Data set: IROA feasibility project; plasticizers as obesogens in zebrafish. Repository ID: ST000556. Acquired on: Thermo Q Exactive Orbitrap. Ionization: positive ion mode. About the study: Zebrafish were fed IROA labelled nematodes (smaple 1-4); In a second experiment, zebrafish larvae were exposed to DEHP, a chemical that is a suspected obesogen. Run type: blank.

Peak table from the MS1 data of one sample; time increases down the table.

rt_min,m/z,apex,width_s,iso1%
8.87,79.520,3.1e4,47,-
8.87,183.101,1.6e4,14,-
8.88,190.003,1.7e4,7,-
8.89,251.124,2.3e4,5,-
8.89,225.109,1.8e4,4,-
8.89,119.013,5.5e4,165,-
8.90,245.137,1.1e5,2,13
8.90,171.564,4.7e4,2,-
8.90,112.520,2.9e4,9,-
8.90,280.175,2.1e4,2,-
8.90,227.127,2.4e4,3,-
8.91,90.507,5.7e4,5,-
8.92,83.038,4.6e4,2,-
8.92,182.190,2.3e4,3,-
8.92,85.051,1.7e4,5,-
8.92,73.532,6.8e4,5,-
8.92,169.122,2.3e4,8,-
8.93,179.063,9.1e4,4,13
8.93,90.548,8.0e4,2,-
8.93,83.536,6.8e4,23,-
8.93,118.984,1.7e4,5,-
8.93,99.014,7.2e4,24,-
8.93,271.114,5.9e4,4,14
8.94,102.059,6.1e4,2,-
8.94,262.165,2.1e4,3,-
8.94,234.133,4.7e4,3,-
8.94,201.096,4.0e4,2,-
8.94,345.225,3.9e4,2,-
8.94,221.609,1.6e4,2,-
8.95,363.237,4.9e4,3,19
8.95,88.509,1.6e4,4,-
8.95,177.164,4.8e4,2,-
8.96,83.517,6.9e4,5,-
8.96,213.185,3.9e4,2,-
8.96,112.520,3.2e4,18,-
8.96,174.091,1.9e4,5,-
8.96,195.174,5.6e4,2,-
8.97,331.208,1.2e5,5,19
8.97,108.023,1.5e4,2,-
8.97,365.119,9.2e4,2,20
8.97,102.006,8.1e4,9,-
8.97,326.253,4.4e4,4,10
8.97,111.055,1.7e4,13,-
8.97,134.991,1.6e4,4,-
8.98,73.532,6.3e4,5,-
8.98,103.507,2.1e4,3,-
8.99,83.517,6.5e4,6,-
8.99,90.507,5.6e4,5,-
8.99,285.130,3.2e4,3,-
8.99,175.090,1.6e4,4,-
8.99,99.526,1.6e4,2,-
8.99,207.099,2.3e4,4,-
9.00,129.052,2.4e4,18,-
9.00,134.072,2.0e4,5,-
9.01,129.127,1.2e5,6,-
9.01,111.117,3.3e4,8,-
9.01,115.123,1.6e4,27,-
9.02,201.096,2.8e4,4,-
9.02,341.156,1.7e4,5,-
9.02,91.524,1.0e5,4,-
9.02,363.237,6.7e4,4,26
9.02,385.218,2.8e4,4,-
9.02,102.064,2.8e4,2,-
9.02,309.205,2.5e4,2,-
9.02,346.230,2.4e4,4,-
9.02,210.101,1.7e4,2,-
9.03,221.609,8.4e4,5,28
9.03,83.037,4.5e4,3,-
9.03,327.216,3.0e4,2,-
9.03,291.194,2.4e4,2,-
9.03,182.107,1.6e4,2,-
9.03,90.008,1.6e4,6,-
9.03,132.531,1.6e4,2,-
9.04,103.061,2.1e4,41,-
9.04,224.185,1.1e5,3,16
9.04,252.217,3.1e4,2,-
9.04,113.059,2.3e4,3,-
9.04,200.990,1.8e4,9,-
9.05,235.093,2.5e4,4,-
9.05,145.122,2.1e4,7,-
9.05,126.005,2.0e4,2,-
9.05,146.499,1.9e4,7,-
9.05,151.096,1.6e4,3,-
9.06,380.264,4.7e4,2,19
9.06,329.156,1.9e4,2,-
9.07,345.225,1.0e5,2,-
9.07,102.061,8.6e4,12,-
9.07,90.548,7.8e4,7,-
9.07,90.507,5.9e4,3,-
9.08,99.557,2.4e4,6,-
9.08,177.127,5.6e4,3,17
9.08,83.037,4.6e4,4,-
9.08,81.014,2.6e4,4,-
9.08,232.169,1.8e4,2,-
9.09,91.542,2.0e4,6,-
9.10,83.517,6.4e4,2,-
9.11,279.156,2.9e4,41,-
9.11,363.236,5.0e4,2,23
9.12,77.998,4.9e4,52,-
9.13,83.037,5.2e4,4,-
9.13,99.505,2.2e4,7,-
9.13,201.112,1.6e4,4,-
9.13,83.517,6.0e4,3,-
9.13,73.532,5.6e4,2,-
9.13,255.943,4.4e4,207,-
9.14,90.506,7.2e4,2,-
9.14,237.147,1.8e4,3,-
9.14,107.033,1.7e4,7,-
9.15,91.524,1.0e5,17,-
9.15,90.549,8.4e4,2,-
9.15,99.558,2.1e4,3,-
9.16,81.014,2.4e4,7,-
9.16,329.156,1.7e4,2,-
9.16,90.503,7.3e4,4,-
9.17,441.244,3.6e4,5,24
9.17,152.036,1.6e4,1,-
9.18,269.135,6.0e4,13,-
9.18,131.533,5.1e4,2,-
9.18,183.138,2.5e4,5,-
9.18,132.531,1.8e4,2,-
9.18,223.130,3.2e4,6,-
9.18,178.131,2.1e4,3,-
9.19,102.007,8.0e4,7,-
9.19,82.019,3.3e4,5,-
9.21,177.148,5.6e4,3,-
9.21,199.130,6.6e4,3,-
9.23,139.111,3.1e4,10,-
9.23,81.014,2.1e4,2,-
9.23,277.141,6.8e4,3,17
9.23,83.517,6.6e4,7,-
9.23,219.137,6.4e4,2,15
9.23,130.509,5.1e4,198,-
9.23,83.037,4.9e4,4,-
9.23,209.116,2.8e4,3,-
9.23,97.101,2.1e4,3,-
9.23,105.021,2.0e4,6,-
9.23,227.128,1.9e4,2,-
9.23,126.005,1.8e4,8,-
9.23,134.546,4.1e4,2,-
9.23,157.122,3.1e4,6,-
9.23,144.053,2.4e4,2,-
9.23,99.557,2.3e4,16,-
9.23,181.122,1.9e4,4,-
9.23,167.070,1.8e4,6,-
9.24,73.532,6.0e4,6,-
9.24,143.106,5.5e4,7,-
9.24,268.085,5.0e4,2,-
9.24,221.114,2.2e4,4,-
9.24,152.557,1.8e4,2,-
9.24,251.184,4.6e4,2,-
9.24,211.094,4.0e4,3,-
9.24,175.573,3.9e4,2,-
9.24,153.091,3.9e4,4,-
9.24,103.526,1.6e4,2,-
9.25,268.211,4.0e4,2,-
9.25,281.172,3.1e4,11,-
9.25,273.167,2.4e4,2,-
9.25,81.014,2.3e4,7,-
9.25,90.507,6.8e4,5,-
9.26,102.008,8.0e4,3,-
9.26,114.026,1.9e4,11,-
9.27,83.037,5.2e4,3,-
9.27,344.242,2.1e4,2,-
9.27,83.517,5.9e4,1,-
9.27,90.507,5.9e4,4,-
9.27,135.044,1.6e4,11,-
9.29,72.009,2.5e4,25,-
9.29,141.127,1.8e4,9,-
9.29,90.020,1.8e4,2,-
9.30,147.062,1.7e4,2,-
9.30,83.517,6.4e4,5,-
9.30,441.244,2.9e4,2,-
9.30,195.099,2.4e4,5,-
9.31,109.101,3.8e4,5,-
9.31,173.117,2.5e4,4,-
9.31,85.051,1.9e4,3,-
9.32,83.037,5.5e4,7,-
9.34,90.507,5.7e4,3,-
9.34,70.514,4.1e4,27,-
9.35,73.532,6.0e4,5,-
9.35,239.125,1.6e4,3,-
9.35,102.062,9.0e4,5,-
9.35,90.550,6.5e4,7,-
9.35,205.059,3.3e4,3,-
9.35,155.047,1.9e4,3,-
9.36,102.006,8.8e4,10,-
9.36,88.525,1.8e4,3,-
9.37,99.055,9.8e4,73,-
9.37,99.505,2.6e4,7,-
9.37,100.533,2.4e4,6,-
9.37,234.169,2.1e4,2,-
9.37,119.060,1.6e4,8,-
9.37,145.061,1.6e4,3,-
9.37,217.998,1.6e4,3,-
9.37,222.170,1.2e5,3,14
9.37,144.559,1.0e5,3,-
9.37,112.038,1.8e4,1,-
9.38,156.067,1.1e5,3,-
9.38,135.554,4.0e4,3,-
9.38,229.084,3.9e4,3,-
